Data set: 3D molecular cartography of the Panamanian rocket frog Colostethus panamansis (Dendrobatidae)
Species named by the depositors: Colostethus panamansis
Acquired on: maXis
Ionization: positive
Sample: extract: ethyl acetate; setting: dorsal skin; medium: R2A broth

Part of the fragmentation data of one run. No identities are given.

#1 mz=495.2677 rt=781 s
115.077 -- 73.4
123.019 -- 70.7
123.114 -- 48.3
137.057 -- 64.6
137.128 -- 51.7
149.132 -- 57.1
183.027 -- 65.3
204.098 -- 70.7
211.030 -- 71.4
215.025 -- 52.4
223.096 -- 70.1
227.040 -- 74.2
245.226 -- 54.4
246.912 -- 48.3
250.075 -- 59.9
251.004 -- 49.0
267.080 -- 53.1
279.120 -- 73.4
279.161 -- 59.9
279.223 -- 54.4
281.135 -- 53.1
284.333 -- 49.6
293.139 -- 52.4
305.238 -- 66.6
309.100 -- 74.2
309.129 -- 51.0
323.186 -- 61.2
333.108 -- 51.7
347.280 -- 55.8
370.083 -- 52.4
381.289 -- 100.0
409.206 -- 49.6
429.032 -- 57.1
439.264 -- 51.0
451.259 -- 100.0
493.315 -- 52.4

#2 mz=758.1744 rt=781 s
147.062 -- 5.9
149.046 -- 21.4
167.055 -- 49.7
221.081 -- 7.3
223.060 -- 5.0
225.044 -- 27.4
226.047 -- 6.2
227.036 -- 7.6
239.094 -- 39.6
240.096 -- 11.3
281.051 -- 19.0
285.008 -- 8.2
299.060 -- 100.0
300.060 -- 30.7
301.050 -- 17.5
341.019 -- 6.4
343.006 -- 5.0
344.977 -- 8.3
345.970 -- 6.4
355.069 -- 36.9
356.070 -- 14.6
357.069 -- 5.5
359.026 -- 75.0
360.030 -- 20.4
361.021 -- 5.4
362.023 -- 4.7
415.036 -- 32.6
416.035 -- 10.9
417.032 -- 8.0
429.089 -- 23.2
430.094 -- 12.4
431.089 -- 6.3
475.008 -- 4.8
503.110 -- 16.6
504.109 -- 7.2
505.103 -- 6.8

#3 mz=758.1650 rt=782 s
147.065 -- 4.2
149.045 -- 18.3
167.055 -- 40.1
221.083 -- 4.1
223.065 -- 3.8
225.042 -- 29.6
226.043 -- 5.4
239.095 -- 43.0
240.094 -- 5.1
266.996 -- 5.2
281.050 -- 15.9
282.050 -- 8.0
283.045 -- 5.8
285.011 -- 6.3
299.061 -- 100.0
300.060 -- 33.9
301.059 -- 16.2
326.964 -- 4.5
341.015 -- 13.4
344.972 -- 9.5
355.070 -- 34.4
356.069 -- 14.1
357.067 -- 4.2
359.028 -- 47.2
360.026 -- 23.5
361.027 -- 9.3
373.084 -- 4.5
415.038 -- 33.9
416.038 -- 11.8
417.036 -- 4.6
429.086 -- 20.5
430.093 -- 9.2
431.082 -- 5.8
503.109 -- 24.7
504.109 -- 7.3
505.102 -- 4.5

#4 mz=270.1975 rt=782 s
95.088 -- 3.2
98.062 -- 5.7
100.078 -- 3.0
112.078 -- 4.2
117.884 -- 2.7
126.092 -- 6.8
139.120 -- 2.8
140.105 -- 35.4
141.107 -- 3.1
149.105 -- 2.8
167.071 -- 2.2
167.116 -- 9.6
168.101 -- 34.8
168.163 -- 3.2
169.088 -- 6.2
169.111 -- 4.8
179.112 -- 10.6
180.130 -- 3.8
181.118 -- 3.1
187.091 -- 2.5
196.096 -- 2.5
207.149 -- 35.0
208.151 -- 5.9
209.135 -- 3.6
210.150 -- 2.9
211.137 -- 3.1
212.085 -- 3.1
224.126 -- 5.1
225.158 -- 100.0
226.143 -- 20.0
226.212 -- 3.0
226.256 -- 2.8
227.138 -- 2.3
230.132 -- 2.3
252.205 -- 2.3
253.163 -- 2.2

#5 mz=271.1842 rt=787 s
98.060 -- 6.4
99.066 -- 3.3
126.094 -- 4.6
127.091 -- 3.0
139.116 -- 2.1
140.107 -- 16.4
141.118 -- 3.6
158.145 -- 2.2
163.110 -- 2.8
164.092 -- 2.1
167.117 -- 18.5
168.100 -- 34.1
169.088 -- 5.3
169.104 -- 6.0
170.114 -- 2.6
173.106 -- 2.5
179.114 -- 5.8
191.114 -- 2.3
196.167 -- 2.7
206.114 -- 2.1
207.151 -- 16.5
208.154 -- 2.3
210.091 -- 2.4
224.131 -- 4.4
225.159 -- 100.0
226.150 -- 18.8
227.143 -- 2.4
237.116 -- 2.5
255.119 -- 2.2

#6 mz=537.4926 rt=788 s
95.036 -- 3.3
121.063 -- 3.7
123.065 -- 4.5
165.093 -- 3.5
177.165 -- 4.1
179.072 -- 3.1
182.190 -- 3.8
189.010 -- 3.2
209.076 -- 5.1
215.135 -- 3.5
219.104 -- 3.3
230.042 -- 3.4
235.243 -- 4.3
253.101 -- 3.6
254.056 -- 2.9
254.238 -- 2.9
255.263 -- 3.5
277.170 -- 3.6
281.298 -- 11.2
282.281 -- 100.0
283.252 -- 6.7
283.288 -- 13.7
291.173 -- 2.9
299.303 -- 23.5
310.173 -- 4.0
310.312 -- 7.1
349.156 -- 3.8
360.318 -- 4.5
367.208 -- 3.4
396.270 -- 3.3
401.206 -- 3.1
461.275 -- 7.2
477.321 -- 3.6
485.342 -- 3.3
512.251 -- 3.5
535.370 -- 4.6

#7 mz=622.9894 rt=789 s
199.138 -- 10.9
201.975 -- 11.5
209.106 -- 9.6
224.986 -- 11.9
247.927 -- 9.3
247.956 -- 9.0
251.172 -- 9.6
252.134 -- 8.9
269.946 -- 8.9
274.930 -- 10.3
282.122 -- 9.4
329.956 -- 12.5
331.946 -- 21.4
351.954 -- 12.2
353.955 -- 11.4
354.941 -- 9.5
354.988 -- 9.1
373.968 -- 11.2
376.323 -- 9.6
392.025 -- 9.9
393.978 -- 18.9
395.964 -- 13.2
413.987 -- 14.7
415.966 -- 11.8
423.203 -- 10.1
436.977 -- 9.4
455.986 -- 18.4
475.996 -- 24.6
477.988 -- 24.8
478.995 -- 16.1
540.005 -- 100.0
541.014 -- 16.0
558.017 -- 52.1
620.495 -- 25.7
620.915 -- 11.3
621.391 -- 9.0

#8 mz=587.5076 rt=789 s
97.067 -- 86.9
135.131 -- 46.4
137.055 -- 48.4
137.131 -- 56.9
140.071 -- 52.9
165.089 -- 64.7
183.061 -- 68.0
197.069 -- 53.6
199.054 -- 47.7
205.013 -- 52.3
205.112 -- 56.9
211.090 -- 56.2
240.015 -- 46.4
250.160 -- 48.4
251.108 -- 58.9
252.115 -- 54.2
269.128 -- 47.1
279.134 -- 48.4
281.132 -- 78.4
283.014 -- 61.5
306.256 -- 49.0
319.113 -- 50.3
325.157 -- 47.1
327.142 -- 70.6
335.299 -- 56.2
375.309 -- 67.3
379.150 -- 47.1
403.321 -- 53.6
411.271 -- 50.3
426.318 -- 49.7
471.324 -- 60.8
513.327 -- 63.4
529.470 -- 57.5
584.884 -- 56.2
585.422 -- 54.9
585.477 -- 100.0

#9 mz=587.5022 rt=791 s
95.083 -- 26.8
111.084 -- 41.6
163.034 -- 32.6
165.157 -- 23.8
173.080 -- 53.7
177.049 -- 29.2
191.127 -- 30.9
193.087 -- 23.2
217.199 -- 27.9
262.075 -- 25.2
267.114 -- 28.2
268.120 -- 27.5
277.193 -- 34.9
306.241 -- 32.2
310.306 -- 26.2
318.133 -- 27.9
321.134 -- 46.6
341.022 -- 44.3
353.177 -- 25.2
377.318 -- 23.5
380.238 -- 26.8
404.244 -- 25.5
413.228 -- 23.8
417.380 -- 32.9
419.352 -- 34.6
420.258 -- 27.5
469.352 -- 27.2
475.373 -- 24.5
497.337 -- 30.2
529.469 -- 35.9
553.247 -- 27.2
584.177 -- 31.9
584.381 -- 100.0
584.883 -- 64.4
585.383 -- 36.6
585.436 -- 38.6

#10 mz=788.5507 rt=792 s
99.052 -- 5.4
113.134 -- 6.4
114.061 -- 6.3
117.093 -- 11.8
133.064 -- 5.9
133.086 -- 100.0
134.093 -- 8.4
135.097 -- 5.3
155.176 -- 5.0
175.092 -- 7.1
177.111 -- 71.9
178.114 -- 6.9
183.211 -- 13.9
193.087 -- 4.7
213.160 -- 4.9
221.138 -- 23.2
222.139 -- 8.6
225.253 -- 10.1
265.162 -- 17.6
269.285 -- 12.9
283.174 -- 5.2
309.190 -- 10.5
313.313 -- 13.6
314.307 -- 7.6
327.193 -- 12.6
353.215 -- 8.4
357.340 -- 20.2
371.231 -- 5.7
397.241 -- 5.0
463.403 -- 5.1
503.307 -- 5.7
518.342 -- 6.3
547.330 -- 13.7
548.325 -- 5.0
771.583 -- 26.7
772.586 -- 16.5

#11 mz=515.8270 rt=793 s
117.090 -- 11.1
124.079 -- 18.7
133.086 -- 100.0
135.100 -- 14.6
137.055 -- 10.2
166.088 -- 32.0
177.112 -- 74.1
178.113 -- 13.7
199.089 -- 10.5
221.141 -- 27.6
223.092 -- 10.0
283.178 -- 11.1
305.156 -- 11.2
333.184 -- 35.8
375.195 -- 16.4
377.216 -- 40.6
421.245 -- 13.2
435.218 -- 10.2
481.258 -- 15.1
513.415 -- 19.1

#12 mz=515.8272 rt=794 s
133.085 -- 100.0
144.077 -- 15.5
155.101 -- 9.5
164.104 -- 10.5
166.089 -- 15.8
175.096 -- 8.2
177.112 -- 93.3
188.105 -- 22.9
221.139 -- 19.6
232.128 -- 10.0
283.174 -- 34.3
284.180 -- 11.1
289.161 -- 21.6
327.200 -- 9.9
331.174 -- 8.3
333.189 -- 45.8
377.220 -- 20.8
419.220 -- 17.2
421.246 -- 21.2
441.319 -- 14.1
473.309 -- 10.4
481.261 -- 26.3
507.276 -- 8.9
